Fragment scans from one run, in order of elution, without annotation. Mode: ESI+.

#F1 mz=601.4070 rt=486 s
99.0871,5
117.0593,9
117.0964,9
157.1283,5
175.1408,5
233.1748,6
319.1970,35
320.2005,6
325.2149,48
326.2169,4
337.2079,100
338.2126,22
355.2179,11
389.2162,8
447.2582,8
505.3050,7
563.3359,6
599.4250,10
601.4106,8

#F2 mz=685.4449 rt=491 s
87.0492,1
99.0858,1
103.0433,2
108.0906,1
115.0794,1
117.0957,6
147.0685,1
157.1080,2
157.1273,2
172.0961,1
175.1372,5
186.1277,1
233.1779,2
234.1835,1
255.1612,1
303.1407,1
313.1992,2
331.2108,1
343.1759,1
361.1867,2
389.2501,3
419.2263,3
447.2947,3
448.2967,1
477.2660,3
535.3091,2
563.3729,1
593.3494,3
594.3557,1
651.3922,3
652.3901,1
656.4462,1
656.9371,1
683.4616,1
685.4455,100

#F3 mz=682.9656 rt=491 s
103.0437,58
108.0909,14
115.0788,31
117.0961,93
147.0686,17
157.1104,17
157.1275,30
175.1365,100
177.1166,13
186.1261,32
205.1093,16
215.1498,16
230.1327,13
233.1759,32
255.1617,24
313.1997,38
331.2118,13
361.1873,22
371.2455,16
389.2518,46
419.2252,45
447.2916,35
448.2961,13
477.2707,30
505.3373,13
535.3107,27
563.3847,16
593.3454,38
651.3940,39
652.3976,16
656.4383,30
656.9490,27
679.4618,56
679.9653,15
680.4577,14

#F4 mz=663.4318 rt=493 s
81.0370,1
99.0843,1
103.0440,2
108.0923,1
115.0807,2
117.0965,5
157.1049,2
157.1264,1
161.0844,1
175.1372,4
186.1285,1
219.1283,1
233.1788,2
255.1575,1
313.2006,1
331.2123,1
371.2422,1
375.2049,2
389.2513,2
429.2825,1
433.2411,3
448.3004,1
491.2827,3
492.2825,1
549.3245,3
550.3333,1
607.3643,2
608.3799,1
634.4318,2
634.9311,1
660.4566,1
661.4625,3
663.4312,100

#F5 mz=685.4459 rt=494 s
99.0857,4
115.0794,3
117.0952,9
131.0732,2
133.0884,2
172.0911,1
175.1381,5
177.1174,2
186.1260,2
205.1092,1
233.1775,5
245.2358,1
291.2155,2
313.1996,2
361.1870,4
389.2531,4
390.2476,1
419.2313,2
420.2391,1
447.2919,2
477.2808,1
535.3089,3
593.3527,4
651.3901,4
652.3879,1
653.4037,2
656.4499,2
656.9473,2
682.4404,1
683.4448,1
685.4453,100

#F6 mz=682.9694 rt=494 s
87.0514,8
89.0644,10
103.0447,13
108.0893,9
115.0809,14
117.0943,31
133.0910,8
147.0698,10
157.1270,19
175.1369,43
186.1264,9
205.1073,11
233.1779,13
291.2141,9
313.1989,14
331.2155,11
361.1866,13
389.2563,11
401.3403,8
419.2273,12
447.2980,9
477.2805,11
535.3010,9
593.3523,17
651.3948,11
652.4111,14
656.4407,16
678.9609,14
679.3949,14
679.4556,100
679.9576,50
680.4661,27
681.4688,18

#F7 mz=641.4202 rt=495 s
87.0512,1
99.0856,2
108.0911,2
115.0788,1
117.0595,2
117.0954,8
157.1074,2
157.1283,1
175.1367,6
186.1269,1
233.1778,1
255.1592,1
313.2003,2
331.2104,1
371.2442,1
389.2170,2
389.2561,3
429.2865,1
447.2581,3
477.2972,1
505.2975,3
505.3351,2
542.2503,1
563.3448,2
581.3763,1
581.7190,1
612.4190,2
612.9133,4
613.4183,1
621.3779,1
622.3911,1
639.4175,1
641.4192,100

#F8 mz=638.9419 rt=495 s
99.0881,19
108.0895,18
117.0608,20
117.0968,100
133.0906,11
157.1080,15
157.1271,29
175.1349,51
176.1417,13
186.1287,21
233.1785,26
234.1827,11
255.1626,13
313.1950,11
331.2174,23
389.2491,49
429.2794,14
447.2747,21
448.2631,12
505.3001,34
505.3352,26
563.3446,23
564.3490,15
581.3720,13
581.7263,11
582.0490,13
612.4156,85
612.9135,42
613.4279,15
621.3774,14
621.4257,14
635.4241,15
635.7437,14
636.0770,12

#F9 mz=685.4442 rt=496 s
89.0659,3
99.0847,3
103.0440,3
117.0962,7
131.0756,4
157.1216,3
175.1395,4
186.1319,3
255.1577,3
361.1971,2
371.2455,2
389.2509,4
419.2277,3
447.3025,2
477.2636,2
535.3069,2
563.3760,3
595.3757,2
625.4010,3
651.4025,2
653.4036,2
683.4272,3
685.4448,100

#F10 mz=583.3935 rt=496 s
117.0956,14
131.0745,5
157.1073,7
175.1359,5
188.1075,3
313.1980,8
331.2128,7
371.2462,3
389.2498,7
390.2574,3
404.2285,3
447.2942,12
448.3033,3
487.3255,3
505.3316,6
513.3142,3
539.3063,4
542.3378,3
563.3781,5
571.3538,5
583.3936,100

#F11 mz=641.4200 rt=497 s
81.0363,1
89.0671,1
99.0866,2
115.0791,1
117.0602,3
117.0960,5
157.1053,1
157.1246,1
175.1042,1
175.1364,3
186.1254,1
233.1748,1
255.1595,1
313.2012,2
331.1769,1
331.2184,1
345.2116,1
371.2362,1
389.2197,3
389.2526,2
447.2618,2
448.2627,1
487.3223,1
505.3033,2
506.3037,1
563.3430,2
581.3800,1
612.4189,4
612.9149,3
613.4291,1
621.3846,2
641.4194,100

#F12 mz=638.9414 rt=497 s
87.0482,18
99.0857,19
108.0881,14
115.0823,34
117.0600,36
117.0960,90
157.1051,32
175.1021,30
175.1366,68
176.1393,14
177.1170,17
186.1254,20
233.1778,23
234.1800,14
313.2032,41
331.1772,19
331.2087,20
389.2198,54
447.2563,42
447.2959,43
448.2649,21
487.3305,16
505.3052,66
506.3014,16
563.3423,52
612.4206,100
612.9254,43
613.4360,16
621.3848,36
622.3931,13
635.4343,55
635.7412,21
635.9299,17
636.0624,15
636.3977,19
637.3867,18

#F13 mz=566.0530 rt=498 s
99.0874,29
133.0909,35
145.0907,100
175.1347,40
313.2013,30
331.2112,32
371.2396,37
389.2550,65
437.2394,28
445.2755,28
447.2910,51
495.2764,35
553.3233,28
563.3802,44

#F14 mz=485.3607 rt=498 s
483.3846,11
485.3625,100

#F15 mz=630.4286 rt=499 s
87.0497,20
89.0632,19
99.0882,34
108.0920,27
115.0806,41
117.0595,41
117.0959,100
133.0883,19
157.1263,44
175.0987,34
175.1381,41
177.1187,22
233.1762,40
255.1596,17
313.1652,17
331.1762,23
371.2082,18
377.2186,17
389.2150,46
389.2598,23
447.2576,52
447.2884,40
491.3160,19
505.3019,51
549.3569,24
563.3423,52
564.3463,29
571.7138,21
607.4018,17
621.3795,35
622.3860,19
627.4102,22
627.4535,21
628.4630,19

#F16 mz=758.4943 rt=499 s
81.0359,1
87.0485,1
99.0851,3
103.0436,4
108.0916,3
115.0814,2
117.0953,7
131.0749,1
133.0919,1
147.0677,2
157.1073,4
157.1269,3
158.0797,2
175.1371,8
177.1215,1
186.1274,4
233.1771,4
313.2006,2
331.2081,1
333.1507,3
371.2445,2
389.2506,3
390.2582,1
391.1954,3
447.2949,4
449.2425,1
505.3363,1
507.2796,2
563.3724,2
565.3166,2
623.3604,3
681.4069,4
729.4920,1
739.4468,3
740.4520,2
758.4926,100

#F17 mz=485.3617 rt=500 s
483.3776,13
485.3614,100

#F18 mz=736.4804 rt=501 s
87.0487,1
99.0861,3
103.0431,2
108.0897,1
115.0803,2
117.0956,9
157.1086,3
157.1243,3
175.1377,6
186.1290,3
215.1511,1
233.1779,3
255.1584,1
291.2196,1
313.2014,3
331.2096,2
347.1674,1
371.2438,2
389.2558,3
390.2557,1
405.2186,2
409.2704,1
447.2965,4
463.2508,2
496.3287,1
505.3352,1
521.2943,2
563.3790,1
579.3365,3
621.4229,1
637.3764,4
679.4651,1
695.4177,3
696.4225,1
707.9783,2
736.4785,100

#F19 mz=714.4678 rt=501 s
81.0373,1
87.0493,1
99.0859,2
103.0436,1
115.0800,1
117.0955,5
147.0699,1
157.1073,2
172.0956,1
175.1369,5
186.1297,3
205.1087,1
215.1497,2
233.1772,2
255.1610,1
291.2169,1
313.2015,1
331.2111,1
361.1873,2
371.2426,1
389.2508,3
419.2285,2
429.2818,1
447.2913,2
477.2677,2
478.2675,1
505.3298,1
535.3056,1
536.3150,1
593.3500,3
651.3929,3
652.3932,1
709.4360,3
710.4362,1
711.4362,1
714.4649,100

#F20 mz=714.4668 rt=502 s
81.0374,1
87.0508,1
99.0849,2
103.0437,2
115.0796,1
117.0958,8
147.0681,2
157.1071,2
157.1255,3
172.0940,1
175.1359,4
176.1419,1
186.1267,2
205.1112,1
215.1495,1
233.1777,2
255.1580,1
313.2023,1
331.2106,2
361.1889,1
371.2429,1
389.2551,2
419.2262,3
447.2949,3
477.2701,2
478.2711,1
505.3326,2
535.3120,2
593.3536,3
621.4166,1
651.3920,3
685.4689,1
685.9678,1
709.4398,2
710.4372,2
714.4662,100

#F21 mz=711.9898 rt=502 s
87.0477,12
99.0864,20
101.0985,11
103.0443,20
108.0903,18
115.0804,16
117.0959,100
137.1100,11
147.0709,18
157.1244,34
175.1364,74
186.1278,36
205.1119,22
215.1500,14
233.1796,44
313.2011,16
331.2129,22
361.1854,23
389.2527,27
419.2288,38
447.2936,22
477.2631,28
478.2709,14
505.3404,13
535.3129,19
563.3804,12
593.3469,20
594.3555,12
651.3946,37
652.3992,10
685.4617,20
685.9691,12
708.4718,30
708.9803,23
709.4398,31
710.4335,16

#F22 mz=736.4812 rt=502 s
87.0504,2
103.0444,3
108.0902,1
115.0811,2
117.0957,10
133.0907,2
157.1086,3
165.0875,1
175.1367,6
186.1274,2
215.1481,2
233.1773,4
234.1833,1
249.1373,1
291.2187,1
331.2150,3
332.2167,1
347.1693,2
371.2449,2
389.2532,5
405.2080,3
409.2726,1
438.2944,1
447.2990,3
463.2565,2
505.3392,3
521.2950,2
545.3767,1
563.3762,1
579.3408,4
621.4181,2
637.3789,2
679.4615,1
695.4157,3
696.4307,2
736.4801,100

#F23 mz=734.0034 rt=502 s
87.0505,14
99.0852,12
101.1003,11
103.0454,16
108.0899,21
115.0807,15
117.0953,73
157.1088,11
157.1285,27
175.1358,59
186.1277,23
191.0934,10
215.1490,13
233.1757,22
291.2194,10
306.2834,17
313.2013,9
331.2135,12
347.1706,13
389.2497,14
405.2090,14
429.2916,15
438.2894,10
447.2915,30
505.3314,22
521.2952,12
579.3416,11
621.4242,10
637.3815,12
695.4260,21
696.4191,11
729.9931,25
730.4937,100
730.9963,77
731.4933,12
732.4440,10

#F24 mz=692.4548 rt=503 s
87.0501,2
89.0666,1
99.0850,1
103.0437,1
115.0807,1
117.0957,5
157.1072,2
157.1260,2
161.0868,1
175.1373,6
179.1002,1
186.1290,2
233.1760,2
255.1564,1
313.2030,2
317.1609,1
331.2089,1
371.2342,1
375.2013,3
389.2574,2
390.2617,1
433.2444,3
434.2470,1
447.2968,3
487.3215,1
491.2872,2
505.3338,1
549.3248,2
607.3743,2
608.3705,1
663.4482,1
663.9466,1
665.4087,3
666.4218,1
690.4602,1
692.4537,100

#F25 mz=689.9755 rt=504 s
87.0481,14
99.0857,17
103.0438,31
108.0905,10
115.0810,28
117.0947,100
157.1091,23
157.1268,40
161.0847,21
175.1374,46
179.1010,11
215.1700,13
219.1233,11
233.1763,24
234.1800,13
255.1583,12
291.2201,14
313.2039,14
314.2057,10
331.2148,24
371.2411,11
375.1965,21
389.2571,27
433.2441,22
447.2954,24
491.2883,26
505.3365,17
545.3655,10
549.3286,27
563.3810,11
607.3687,26
608.3730,10
663.4557,22
663.9550,10
665.4110,23
686.9752,10

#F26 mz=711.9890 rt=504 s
81.0365,15
99.0863,27
103.0439,41
108.0896,14
115.0809,28
117.0955,100
137.1122,18
157.1267,28
175.1374,81
186.1269,34
205.1091,18
215.1502,16
233.1786,49
291.2209,13
313.2018,23
361.1835,21
389.2545,33
419.2321,39
447.2917,40
477.2698,40
478.2710,13
505.3327,14
535.3102,33
563.3704,18
593.3537,25
651.3903,25
685.4655,14
707.9837,15
708.4796,79
708.7892,45
708.9865,28
709.1334,43
709.4357,39
709.7868,27
710.1396,16
710.4432,27

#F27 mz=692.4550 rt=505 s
87.0487,1
99.0845,1
103.0438,4
108.0910,1
115.0792,1
117.0958,6
133.0911,1
157.1071,2
157.1273,2
161.0851,2
175.1366,4
179.1028,1
186.1283,2
233.1794,1
255.1573,1
313.2028,2
317.1613,1
331.2103,2
375.2006,3
376.2052,1
389.2527,3
433.2404,2
447.2929,2
448.3018,1
491.2827,2
492.2898,1
505.3365,1
549.3280,3
563.3735,1
607.3674,3
608.3745,1
663.4489,1
665.4089,3
666.4087,1
689.4359,1
692.4539,100

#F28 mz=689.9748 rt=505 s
99.0866,33
103.0439,65
108.0921,29
115.0815,38
117.0961,100
133.0895,22
137.1119,17
157.1125,25
157.1221,31
161.0829,16
173.1196,18
175.1368,84
186.1280,35
233.1781,41
291.2228,17
313.1993,34
331.2078,34
371.2451,20
375.2018,63
389.2514,62
429.2831,18
433.2421,37
447.2946,43
448.3019,22
491.2900,55
505.3346,20
549.3256,43
563.3759,16
607.3712,47
608.3690,27
663.4414,23
663.9561,17
665.4108,57
666.4131,24
686.4658,48
687.4484,23

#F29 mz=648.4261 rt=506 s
81.0370,3
99.0866,4
117.0955,17
131.0746,9
157.1273,5
175.1367,11
233.1786,4
389.2543,7
403.2362,4
447.2882,6
461.2759,5
535.3375,4
563.3738,5
577.3453,3
586.3960,7
586.7278,4
590.7275,8
591.0674,4
612.4142,38
612.9188,32
613.4201,11
613.9197,6
645.0809,4
645.4196,13
645.4698,43
645.7554,8
646.0805,4
646.4229,7
646.4728,20
648.4249,100

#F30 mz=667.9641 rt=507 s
87.0498,23
99.0860,15
108.0881,22
115.0779,14
117.0588,20
117.0949,100
157.1095,23
157.1277,42
175.0999,12
175.1378,75
176.1379,14
177.1162,14
186.1280,30
210.0461,15
233.1413,17
233.1774,46
234.1872,19
255.1572,12
313.2048,16
331.1736,21
389.2229,51
389.2553,30
447.2573,32
447.2941,37
505.2956,31
506.3066,13
563.3385,21
621.3834,26
641.4320,45
641.9388,40
642.4528,20
664.4650,16
664.7635,35
665.0964,39
665.4290,36
665.4791,27

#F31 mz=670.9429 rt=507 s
99.0862,2
115.0797,2
117.0601,3
117.0963,6
131.0759,1
133.0914,2
157.1076,2
157.1251,1
175.1372,7
177.1173,2
197.1192,1
233.1784,4
255.1586,1
313.2011,1
331.1776,2
331.2107,3
332.2148,1
389.2148,5
389.2535,4
429.2810,1
447.2591,4
447.2980,5
448.2710,2
487.3125,1
505.3050,3
563.3398,4
564.3463,2
621.3840,4
622.3926,2
641.4377,6
641.9356,2
642.4379,2
669.4199,2
670.9409,100

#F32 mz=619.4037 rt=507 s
87.0497,2
117.0953,8
131.0750,4
175.1341,6
186.1281,2
233.1807,3
313.2001,3
331.2118,3
371.2406,2
389.2573,7
403.2311,4
447.2966,5
448.2843,2
461.2792,3
505.3404,4
540.0101,2
583.3958,33
583.8979,19
584.4037,7
584.8957,3
616.0661,24
616.4022,41
616.7337,21
617.0707,7
617.4179,5
617.7422,2
619.4051,100

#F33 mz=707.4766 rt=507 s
87.0505,2
99.0846,3
103.0396,2
115.0807,3
117.0956,8
131.0741,4
133.0899,3
157.1071,3
175.1374,7
177.1203,2
186.1294,4
215.1480,2
233.1789,5
313.1972,2
331.2118,3
347.2041,3
389.2552,6
405.2498,3
447.2983,3
461.2671,2
463.2874,3
464.2929,1
505.3320,2
521.3300,5
579.3746,3
580.3723,1
637.4180,4
650.0962,2
670.4454,4
670.9501,2
671.4407,2
671.9359,2
695.4527,3
703.9541,2
704.4656,3
707.4772,100

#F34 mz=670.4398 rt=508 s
81.0374,1
87.0487,1
99.0856,1
115.0792,2
117.0590,2
117.0954,5
157.1082,2
157.1276,2
175.0984,1
175.1379,4
186.1254,2
233.1802,2
255.1608,1
313.2022,2
314.2047,1
331.1733,1
331.2129,2
371.2417,1
389.2167,3
389.2528,3
390.2598,1
429.2831,1
447.2574,4
447.2973,3
448.2622,1
505.3026,3
506.3410,1
563.3410,2
621.3834,3
641.4410,4
641.9401,3
642.4391,1
661.4567,1
670.4396,100

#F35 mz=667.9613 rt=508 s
99.0859,24
108.0893,15
115.0783,19
117.0582,37
117.0951,64
133.0885,18
157.1085,27
157.1264,32
175.0990,16
175.1371,52
186.1302,18
233.1770,34
313.2014,15
331.2069,20
389.2183,35
389.2535,27
390.2211,15
429.2820,13
447.2589,54
447.2951,32
448.2640,12
503.3133,12
505.2942,25
505.3323,22
563.3426,22
610.0696,14
621.3849,21
641.4390,45
641.9375,43
664.4665,11
664.7653,100
665.1042,94
665.4324,60
665.7671,23
666.1037,11

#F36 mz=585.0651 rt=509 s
87.0512,33
99.0854,43
115.0799,25
117.0941,100
133.0897,24
175.1334,30
233.1788,48
255.1543,23
313.1997,53
331.2116,42
371.2447,50
375.2196,31
389.2532,82
433.2647,30
437.2332,37
447.2936,91
495.2773,40
505.3424,54
549.3382,25
553.3222,40
563.3795,31
582.0416,27
582.3716,26
583.3884,42

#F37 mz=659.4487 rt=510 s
87.0502,51
89.0663,17
99.0866,33
108.0920,47
115.0786,39
117.0599,67
117.0960,100
133.0903,24
157.1254,41
175.1006,45
175.1377,73
177.1157,20
197.1189,19
233.1793,32
313.1659,19
313.1989,25
331.2061,20
389.2180,54
389.2522,37
390.2217,16
447.2607,86
447.2991,34
448.2581,21
449.2650,23
477.3005,26
505.2998,59
506.2981,17
563.3499,45
564.3430,23
603.4042,17
607.4088,25
621.3932,54
622.3916,22
653.4034,17
657.4360,30
659.4479,63

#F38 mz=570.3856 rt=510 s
81.0362,30
99.0854,29
115.0792,32
117.0960,77
133.0912,40
157.1060,23
175.1366,34
177.1180,39
233.1750,28
291.2248,24
313.2031,47
331.2097,47
389.2513,100
393.2156,64
411.2516,36
440.2711,29
447.2930,87
448.3008,24
451.2475,27
469.2890,47
469.7817,29
498.2935,21
505.3344,45
509.2892,25
527.3323,34
564.3911,28
567.3511,63

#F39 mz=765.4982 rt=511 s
87.0493,2
99.0862,4
103.0443,4
115.0790,2
117.0953,9
133.0904,1
157.1097,2
157.1258,3
165.0846,1
175.1368,5
176.1394,1
186.1270,4
233.1775,3
249.1359,1
313.2012,2
331.2106,3
347.1672,2
371.2439,1
389.2539,3
390.2557,1
405.2119,4
447.2949,4
463.2496,2
505.3340,3
521.2980,2
579.3303,2
622.4240,1
637.3763,3
695.4220,3
696.4232,1
736.4965,1
753.4610,4
754.4572,2
763.0309,1
763.5176,1
765.4998,100

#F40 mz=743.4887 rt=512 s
87.0498,1
99.0848,2
103.0446,2
108.0917,2
115.0802,1
117.0950,8
119.0753,1
157.1089,2
157.1262,4
172.0906,1
175.1364,8
176.1386,1
186.1261,4
233.1777,4
244.1714,1
255.1600,2
303.1426,1
313.1986,3
331.2100,2
361.1817,2
389.2549,5
419.2274,3
447.2933,3
448.2972,1
477.2673,3
505.3305,3
506.3358,1
535.3112,3
563.3795,2
593.3522,3
621.4240,1
651.3950,3
679.4585,2
709.4330,3
710.4427,1
743.4869,100

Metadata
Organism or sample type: Mus musculus
MS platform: impact
Preparation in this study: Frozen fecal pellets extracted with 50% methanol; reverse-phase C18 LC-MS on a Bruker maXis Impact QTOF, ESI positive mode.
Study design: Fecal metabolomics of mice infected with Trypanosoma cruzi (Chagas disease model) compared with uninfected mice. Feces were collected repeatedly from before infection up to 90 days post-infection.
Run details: latitude and longitude as deposited: 32.84 N, 117.26 W; infection phase: post; method: LC-MS C18 positive ESI, maXis Impact; time: day 24 post-infection; extract: 50% methanol; health: healthy; material: feces; treatment: uninfected control
